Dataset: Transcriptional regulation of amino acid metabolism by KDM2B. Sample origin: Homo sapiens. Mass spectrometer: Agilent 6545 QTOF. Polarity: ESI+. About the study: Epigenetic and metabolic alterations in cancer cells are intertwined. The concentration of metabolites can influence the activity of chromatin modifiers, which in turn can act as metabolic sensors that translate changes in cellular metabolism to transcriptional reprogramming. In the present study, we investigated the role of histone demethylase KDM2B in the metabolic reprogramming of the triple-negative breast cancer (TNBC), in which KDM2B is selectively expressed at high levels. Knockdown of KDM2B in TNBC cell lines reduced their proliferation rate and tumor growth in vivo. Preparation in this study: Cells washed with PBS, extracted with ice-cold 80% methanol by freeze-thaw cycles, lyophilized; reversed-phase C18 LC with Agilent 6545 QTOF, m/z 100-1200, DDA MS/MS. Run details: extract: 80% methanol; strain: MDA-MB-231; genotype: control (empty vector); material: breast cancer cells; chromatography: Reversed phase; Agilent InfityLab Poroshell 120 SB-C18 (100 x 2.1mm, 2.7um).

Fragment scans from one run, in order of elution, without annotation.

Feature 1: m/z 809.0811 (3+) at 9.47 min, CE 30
strong (10-100%): [199.1818 212.1033 216.0970 227.1735 231.1114 269.1249 276.1348 277.1187 294.1438 295.1413 313.1518 445.2834 459.2870 467.1922 474.3219 484.2128 501.8287 541.2405 559.3455 691.3915 717.3975 717.9080 781.9360 804.4781 889.5649 917.5647 918.5647 1030.6453 1031.6501 1117.6702 1319.7697 1434.7783 1504.8188 1505.8159 1561.8677 1562.8634]

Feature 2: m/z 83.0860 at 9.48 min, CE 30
strong (10-100%): [55.0552 56.0502]
weak (0-10%): [53.0395]

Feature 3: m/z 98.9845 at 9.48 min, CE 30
strong (10-100%): [98.9846]
weak (0-10%): [55.0552 70.0663 71.0500 81.0708 83.0862]

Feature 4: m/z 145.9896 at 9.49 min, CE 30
strong (10-100%): [70.0600 87.0875 92.9577 97.1172 102.0817 118.9684]

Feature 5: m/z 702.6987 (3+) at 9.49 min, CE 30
strong (10-100%): [166.0857 183.0776 201.0880 237.1244 242.1482 270.1069 272.0889 290.0995 357.1739 385.1370 403.1400 516.2278 682.3726 787.4332 787.9235 852.4708 852.9865 864.4681 865.4800 871.4749 879.9921 909.9908 910.4855 935.4883 953.5139 993.5136 997.0286 997.5304 998.0192 999.5402 1106.5878 1127.6322 1235.6549 1236.6364 1363.7181 1364.7220]

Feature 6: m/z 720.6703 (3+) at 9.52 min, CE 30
strong (10-100%): [159.1482 166.0852 297.8042 364.8580 854.4066 870.9394 880.9218 883.9052 1235.5784 1344.1584]

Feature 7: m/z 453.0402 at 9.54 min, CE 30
strong (10-100%): [70.0235 192.0113 218.0255 271.0150 285.0674 289.0292 307.0352 317.0404 363.0470]
weak (0-10%): [52.9432 89.0605 92.1277 243.0228 247.9843 275.9956 277.0292 284.1657 290.0294 312.8683 318.0440 319.0577 351.6946]

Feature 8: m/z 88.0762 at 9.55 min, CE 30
strong (10-100%): [70.0663 88.0763]
weak (0-10%): [56.0503 69.0707 72.9988]

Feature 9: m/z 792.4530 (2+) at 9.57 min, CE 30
strong (10-100%): [129.1025 143.1183 157.1338 171.1140 173.0920 185.1286 195.0783 203.1397 212.1033 230.1149 313.1517 364.1649 523.3073 532.3121 594.3989 628.8563 629.3651 646.8642 647.3679 655.8710 695.4093 723.4497 724.4473 794.4817 795.4858 893.5479 894.5432 911.5292 962.5703 963.5624 980.5745 981.5986 1063.6135 1064.6342 1081.6381 1082.6172]

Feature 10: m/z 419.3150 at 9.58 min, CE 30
strong (10-100%): [57.0710 71.0864 85.1019 149.0234]
weak (0-10%): [150.0274 167.0340]

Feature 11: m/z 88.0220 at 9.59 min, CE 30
strong (10-100%): [70.0663 72.9988]
weak (0-10%): [56.0503 69.0707]

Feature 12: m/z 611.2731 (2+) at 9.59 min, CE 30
strong (10-100%): [86.0971 110.0720 143.1179 171.1133 228.1348 241.0758 253.0916 313.2263 505.2076]
weak (0-10%): [87.1006 200.1389 203.0847 242.1483 271.1759 299.1700 312.1138 340.1276 356.1044 415.1613 427.1360 443.1455 486.1896 487.1978 506.2076 514.1752 558.1805 608.2148 629.2154 645.2175 679.2430 716.2509 810.2870 856.3286 881.3188 882.3123 1108.4429]
